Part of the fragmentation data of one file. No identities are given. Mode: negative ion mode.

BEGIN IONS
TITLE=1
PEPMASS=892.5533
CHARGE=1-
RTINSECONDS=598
89.018 6
134.917 7
140.012 6
283.265 48
302.290 8
330.258 9
331.265 100
480.306 10
598.788 9
794.576 32
END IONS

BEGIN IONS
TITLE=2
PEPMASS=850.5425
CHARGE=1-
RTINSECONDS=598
78.959 2
305.249 100
446.305 7
464.317 12
752.562 23
END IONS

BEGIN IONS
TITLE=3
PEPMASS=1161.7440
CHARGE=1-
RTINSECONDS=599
96.970 8
152.996 100
253.217 16
270.701 9
279.233 20
281.249 40
545.110 9
610.428 10
748.341 10
END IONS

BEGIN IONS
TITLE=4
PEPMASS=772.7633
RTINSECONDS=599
78.959 10
96.970 7
123.022 6
140.013 8
214.867 8
281.248 11
282.254 11
283.264 54
284.267 28
307.264 71
308.268 100
309.272 32
310.281 8
330.154 7
460.818 9
478.830 10
490.294 7
567.921 8
END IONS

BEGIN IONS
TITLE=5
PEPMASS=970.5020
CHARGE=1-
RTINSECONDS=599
78.959 4
96.970 17
198.918 11
216.929 5
305.249 100
306.251 2
464.315 12
520.847 2
752.563 44
765.948 2
872.520 22
END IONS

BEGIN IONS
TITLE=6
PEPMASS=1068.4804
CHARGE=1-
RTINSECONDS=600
78.959 8
96.970 19
198.918 23
216.928 43
305.250 100
352.884 5
464.315 8
655.901 5
752.561 42
787.033 5
872.524 47
945.677 6
END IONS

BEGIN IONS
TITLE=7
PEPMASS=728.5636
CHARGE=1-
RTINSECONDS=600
106.933 2
121.131 2
281.249 100
282.254 3
464.318 4
513.689 3
625.619 3
728.555 9
END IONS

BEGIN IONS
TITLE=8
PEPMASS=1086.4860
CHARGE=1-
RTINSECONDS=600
78.959 35
96.970 65
198.918 68
216.928 89
283.266 57
307.265 100
311.826 17
544.133 17
624.297 18
714.613 18
770.570 79
890.543 89
END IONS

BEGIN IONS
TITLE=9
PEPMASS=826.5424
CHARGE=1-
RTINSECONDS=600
85.891 4
91.915 4
240.823 4
281.249 100
464.206 5
537.206 4
728.561 27
796.777 5
END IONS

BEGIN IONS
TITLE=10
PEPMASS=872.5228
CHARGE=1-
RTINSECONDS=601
78.959 2
96.970 4
281.249 4
305.249 100
446.306 7
464.316 10
752.562 21
798.081 2
END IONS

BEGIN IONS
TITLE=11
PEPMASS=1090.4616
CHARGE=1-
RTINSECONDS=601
78.959 19
96.970 29
198.918 28
216.929 36
300.866 34
305.249 100
318.877 29
464.313 10
567.630 6
752.562 37
872.532 9
919.653 6
974.467 22
END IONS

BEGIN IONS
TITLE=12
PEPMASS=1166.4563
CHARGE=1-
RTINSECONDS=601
96.969 13
118.984 9
198.919 39
216.928 100
305.249 98
314.905 17
713.747 11
724.918 10
752.557 44
781.543 11
813.261 10
822.040 11
872.527 97
END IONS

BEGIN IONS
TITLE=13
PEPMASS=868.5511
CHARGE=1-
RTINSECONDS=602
78.959 7
96.970 14
152.997 8
281.248 2
283.264 33
307.265 100
339.328 2
365.343 3
480.308 2
770.573 30
781.580 5
END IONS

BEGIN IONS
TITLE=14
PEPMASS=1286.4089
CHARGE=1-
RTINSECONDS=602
198.918 18
216.929 16
220.249 9
300.867 61
305.248 68
318.876 70
336.888 100
733.648 11
752.561 48
974.467 46
992.486 45
END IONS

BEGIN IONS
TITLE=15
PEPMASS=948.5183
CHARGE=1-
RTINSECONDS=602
96.970 11
101.072 4
111.059 4
136.839 5
184.178 4
196.814 5
217.229 5
241.774 5
299.813 6
305.249 100
446.309 5
471.265 5
499.825 5
752.565 47
898.514 6
END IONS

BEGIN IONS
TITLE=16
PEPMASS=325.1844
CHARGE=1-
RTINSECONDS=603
91.316 2
183.012 3
261.179 1
325.185 100
END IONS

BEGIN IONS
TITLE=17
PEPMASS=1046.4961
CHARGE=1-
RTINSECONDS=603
74.037 10
105.981 11
131.054 11
176.936 25
194.946 20
250.278 11
304.070 13
305.249 100
334.684 13
455.953 11
477.456 13
752.563 43
780.922 12
END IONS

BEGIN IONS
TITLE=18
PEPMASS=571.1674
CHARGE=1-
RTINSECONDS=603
78.959 2
176.960 2
473.190 100
474.193 4
491.197 3
568.329 2
END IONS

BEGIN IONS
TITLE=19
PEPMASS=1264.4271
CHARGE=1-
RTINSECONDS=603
216.928 100
305.250 91
314.905 52
520.390 22
584.875 23
741.557 27
752.559 36
872.526 96
927.328 33
1152.324 27
END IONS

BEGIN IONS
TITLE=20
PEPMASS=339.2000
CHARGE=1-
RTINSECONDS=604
87.919 2
178.021 2
223.179 2
339.200 100
END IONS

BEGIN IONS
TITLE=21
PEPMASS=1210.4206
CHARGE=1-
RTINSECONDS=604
96.970 21
99.093 19
216.929 22
300.865 37
305.248 100
318.878 26
324.780 22
741.040 23
END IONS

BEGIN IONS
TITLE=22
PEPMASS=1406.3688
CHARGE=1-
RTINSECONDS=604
179.927 29
193.816 23
194.945 40
300.864 25
305.252 41
420.825 48
456.847 100
542.229 30
730.655 30
976.046 33
1192.026 30
END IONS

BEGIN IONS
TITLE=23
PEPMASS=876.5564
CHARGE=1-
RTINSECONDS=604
233.279 15
236.222 12
305.249 100
331.264 47
585.015 15
772.693 13
778.578 29
840.639 14
END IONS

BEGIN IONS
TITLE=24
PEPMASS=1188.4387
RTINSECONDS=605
96.969 13
152.996 83
197.807 8
198.917 9
216.928 17
279.233 30
281.249 11
291.184 8
300.867 43
305.248 100
318.877 34
336.887 40
435.254 10
464.315 10
752.562 45
769.745 9
872.522 18
974.478 33
END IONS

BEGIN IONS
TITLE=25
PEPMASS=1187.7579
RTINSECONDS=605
96.970 12
125.890 7
150.836 9
152.996 100
155.050 7
279.233 32
281.249 16
300.865 8
305.249 30
433.237 10
566.139 9
634.997 9
752.560 12
966.363 8
1187.751 39
END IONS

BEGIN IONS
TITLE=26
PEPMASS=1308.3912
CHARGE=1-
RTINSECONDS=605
216.928 72
250.248 59
305.249 100
357.949 63
402.812 91
420.820 78
438.837 76
477.872 67
657.584 74
END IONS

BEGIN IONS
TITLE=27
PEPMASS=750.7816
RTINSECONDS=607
90.065 11
96.970 55
116.143 15
194.947 39
198.919 14
216.929 17
272.054 13
318.877 19
376.957 15
402.816 14
420.825 66
438.836 94
456.847 100
END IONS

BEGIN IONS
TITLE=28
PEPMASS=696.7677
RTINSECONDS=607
73.088 45
78.958 58
96.970 100
197.045 46
368.184 55
464.790 64
544.754 100
552.036 60
586.605 61
669.276 60
END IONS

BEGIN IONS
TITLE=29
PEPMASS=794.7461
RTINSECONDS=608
91.190 47
95.920 43
112.403 54
115.921 49
140.272 50
366.497 53
526.744 100
END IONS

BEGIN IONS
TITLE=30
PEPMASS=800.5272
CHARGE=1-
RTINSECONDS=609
96.970 5
255.233 100
256.237 2
464.314 6
702.547 22
END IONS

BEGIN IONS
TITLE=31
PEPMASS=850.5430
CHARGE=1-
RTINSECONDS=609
180.973 2
305.249 100
446.303 4
464.314 10
511.357 3
752.563 19
END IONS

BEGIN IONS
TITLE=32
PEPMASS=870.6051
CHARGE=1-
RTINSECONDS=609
74.016 3
78.959 33
96.970 100
154.086 4
206.856 4
231.131 4
246.168 4
337.056 4
478.830 9
576.805 6
638.674 5
668.292 6
END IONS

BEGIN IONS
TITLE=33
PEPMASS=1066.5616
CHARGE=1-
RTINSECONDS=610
78.959 30
96.970 100
132.979 8
158.077 7
176.937 29
194.947 34
870.593 10
946.543 10
END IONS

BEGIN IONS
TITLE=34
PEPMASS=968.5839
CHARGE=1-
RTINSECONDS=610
74.955 5
78.959 34
87.913 6
96.970 100
98.986 6
152.931 6
176.936 26
194.946 8
225.109 6
227.953 6
409.051 7
508.524 7
537.942 8
576.803 11
604.051 8
605.626 8
END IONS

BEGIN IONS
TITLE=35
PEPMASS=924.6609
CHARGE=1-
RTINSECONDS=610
78.959 35
96.970 100
END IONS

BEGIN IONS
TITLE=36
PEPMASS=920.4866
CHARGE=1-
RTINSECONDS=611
78.959 10
96.970 35
149.944 6
198.918 13
255.234 100
283.266 8
298.008 5
547.246 7
702.543 33
822.501 13
END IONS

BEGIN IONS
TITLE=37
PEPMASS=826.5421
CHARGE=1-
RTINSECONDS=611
281.249 100
282.252 3
309.280 17
446.305 3
464.317 6
728.563 22
729.567 3
END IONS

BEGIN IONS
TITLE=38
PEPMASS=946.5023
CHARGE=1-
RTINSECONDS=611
76.920 3
78.959 7
96.969 24
195.893 3
198.918 10
216.928 6
281.249 100
309.280 12
346.135 3
464.314 14
480.758 3
512.164 3
728.560 39
848.520 18
END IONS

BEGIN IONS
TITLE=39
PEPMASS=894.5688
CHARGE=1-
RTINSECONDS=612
78.958 2
96.970 4
117.965 3
157.839 3
167.146 3
279.233 4
283.264 35
305.247 4
307.269 4
333.281 100
337.312 4
365.343 4
469.280 3
650.484 3
796.592 32
837.622 3
END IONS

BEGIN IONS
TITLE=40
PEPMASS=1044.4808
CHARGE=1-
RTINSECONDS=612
78.959 14
93.010 6
96.969 37
98.918 7
198.918 61
216.928 55
281.249 100
353.294 6
402.852 6
408.355 6
464.318 7
564.681 8
647.002 7
728.565 39
848.528 69
END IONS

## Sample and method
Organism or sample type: Homo sapiens
Instrument: Thermo Q Exactive Orbitrap
Sample: strain: LNCaP AI; extract: butanol-methanol (1:1); material: LNCaP AI cells; method: negative polarity, reversed-phase C18; chromatography: Reversed phase; Acquity CSH C18 (100 x 2.1mm, 1.7um)
Dataset: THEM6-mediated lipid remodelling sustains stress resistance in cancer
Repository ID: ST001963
